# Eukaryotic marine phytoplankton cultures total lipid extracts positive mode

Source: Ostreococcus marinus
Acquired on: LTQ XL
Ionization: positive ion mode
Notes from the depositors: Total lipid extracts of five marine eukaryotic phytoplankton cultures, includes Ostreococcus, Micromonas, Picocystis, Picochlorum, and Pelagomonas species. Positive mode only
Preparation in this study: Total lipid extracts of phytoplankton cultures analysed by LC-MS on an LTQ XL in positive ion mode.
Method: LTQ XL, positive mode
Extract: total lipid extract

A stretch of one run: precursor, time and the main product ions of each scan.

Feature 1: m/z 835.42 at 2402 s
* 359.230		39
* 360.317		5
* 635.367		100
* 636.354		20
* 773.274		13
* 816.555		5
* 817.436		6

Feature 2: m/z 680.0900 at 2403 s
* 479.157		8
* 542.677		10
* 567.077		12
* 622.538		14
* 623.407		27
* 632.964		8
* 634.271		8
* 635.151		11
* 660.434		14
* 661.318		60
* 662.373		37
* 663.316		100
* 673.500		8
* 678.540		12

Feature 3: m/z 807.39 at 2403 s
* 359.190		36
* 607.317		100
* 608.375		14
* 744.328		5
* 745.306		17
* 789.316		12

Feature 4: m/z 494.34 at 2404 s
* 144.052		9
* 236.069		100
* 237.148		6
* 290.190		5
* 439.175		17
* 476.294		73
* 477.308		17

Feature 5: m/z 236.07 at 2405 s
* 85.002		6
* 87.006		4
* 100.070		41
* 144.099		100
* 159.022		12
* 177.111		9

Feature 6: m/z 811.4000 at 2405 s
* 341.280		4
* 359.205		43
* 360.299		8
* 609.482		8
* 610.652		30
* 611.427		100
* 612.526		14
* 748.290		8
* 749.278		18
* 750.308		4
* 792.294		12
* 793.359		12

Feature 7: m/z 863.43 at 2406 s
* 303.271		5
* 341.272		5
* 359.227		65
* 360.229		11
* 361.231		8
* 377.288		8
* 661.426		97
* 662.434		44
* 663.414		100
* 664.519		16
* 799.249		21
* 800.340		10
* 801.315		18
* 845.433		8

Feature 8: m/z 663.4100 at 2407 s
* 261.239		6
* 341.271		14
* 359.184		100
* 360.218		31
* 361.228		24
* 362.312		6

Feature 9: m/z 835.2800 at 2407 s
* 359.209		34
* 635.381		100
* 636.420		7
* 773.305		14
* 816.400		4
* 817.421		6

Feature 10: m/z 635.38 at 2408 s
* 261.133		4
* 303.249		4
* 341.207		10
* 359.210		100
* 361.308		17

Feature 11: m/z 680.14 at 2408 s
* 479.167		7
* 481.302		7
* 542.653		8
* 567.307		6
* 622.494		10
* 623.372		11
* 634.445		7
* 644.304		8
* 647.117		6
* 660.664		10
* 661.349		42
* 662.526		32
* 663.316		100
* 678.384		12

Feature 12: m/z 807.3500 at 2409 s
* 359.175		38
* 607.376		100
* 608.382		9
* 744.482		4
* 745.318		16
* 789.389		10

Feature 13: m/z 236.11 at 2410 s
* 85.043		6
* 86.983		5
* 100.057		39
* 102.922		11
* 129.007		23
* 140.936		9
* 144.016		100
* 158.964		16

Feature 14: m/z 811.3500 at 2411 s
* 359.211		48
* 360.229		6
* 608.516		4
* 609.457		31
* 610.627		29
* 611.430		100
* 747.252		8
* 748.426		6
* 749.295		15
* 792.374		7
* 793.362		12

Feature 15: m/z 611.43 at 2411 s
* 303.232		9
* 341.185		8
* 359.245		100
* 360.244		13
* 361.284		11

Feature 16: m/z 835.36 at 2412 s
* 359.201		39
* 635.377		100
* 636.466		12
* 773.174		20
* 817.284		5

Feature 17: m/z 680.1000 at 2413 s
* 319.251		7
* 479.216		14
* 481.275		14
* 606.136		8
* 610.724		6
* 622.099		9
* 623.356		20
* 624.391		7
* 635.323		6
* 660.741		10
* 661.492		43
* 662.516		50
* 663.488		100
* 678.584		7

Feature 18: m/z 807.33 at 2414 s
* 359.211		38
* 606.850		12
* 607.457		100
* 608.430		6
* 621.468		4
* 744.527		7
* 745.355		15
* 789.347		11

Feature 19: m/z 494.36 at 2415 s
* 144.097		9
* 236.081		100
* 237.142		12
* 290.229		5
* 383.145		8
* 439.096		33
* 476.296		78
* 477.377		21

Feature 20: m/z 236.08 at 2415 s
* 72.909		5
* 85.082		12
* 86.943		21
* 100.071		57
* 102.900		13
* 114.898		4
* 128.974		11
* 144.044		100
* 145.107		8
* 158.930		11

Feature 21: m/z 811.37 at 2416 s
* 359.239		48
* 360.217		7
* 608.403		5
* 609.465		35
* 610.646		35
* 611.418		100
* 625.466		4
* 747.308		7
* 748.414		7
* 749.289		17
* 792.538		8
* 793.382		6

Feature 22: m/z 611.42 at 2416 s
* 303.213		10
* 341.334		11
* 359.221		100
* 360.210		13
* 361.267		12

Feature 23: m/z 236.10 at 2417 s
* 74.924		5
* 84.890		15
* 87.022		25
* 100.106		53
* 102.910		6
* 114.891		5
* 140.976		9
* 144.066		100
* 144.990		32
* 158.981		13
* 160.027		8
* 177.167		13

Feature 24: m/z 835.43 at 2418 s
* 359.207		42
* 635.365		100
* 636.482		14
* 773.328		14
* 816.542		4

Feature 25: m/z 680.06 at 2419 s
* 478.674		10
* 479.428		23
* 480.502		8
* 481.344		9
* 610.705		12
* 619.586		9
* 623.401		19
* 624.480		10
* 633.555		10
* 660.428		16
* 661.267		67
* 662.500		44
* 663.338		100
* 678.472		11

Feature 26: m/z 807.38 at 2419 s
* 359.202		32
* 607.383		100
* 744.513		6
* 745.278		16
* 788.556		4
* 789.367		9

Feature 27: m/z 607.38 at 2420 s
* 261.178		5
* 303.212		7
* 341.295		10
* 359.241		100
* 361.253		15

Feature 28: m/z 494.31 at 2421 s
* 144.037		7
* 236.072		100
* 237.084		9
* 290.143		5
* 373.289		4
* 383.234		9
* 439.152		44
* 476.291		63
* 477.312		21

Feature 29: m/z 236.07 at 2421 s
* 74.991		9
* 84.924		19
* 87.062		6
* 100.115		45
* 103.056		11
* 129.071		9
* 140.853		9
* 144.023		100
* 176.932		7

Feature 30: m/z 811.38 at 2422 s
* 341.216		4
* 359.205		48
* 360.259		6
* 361.271		4
* 608.573		7
* 609.439		27
* 610.422		25
* 611.391		100
* 612.490		5
* 747.310		7
* 748.302		5
* 749.286		14
* 792.437		7
* 793.374		7
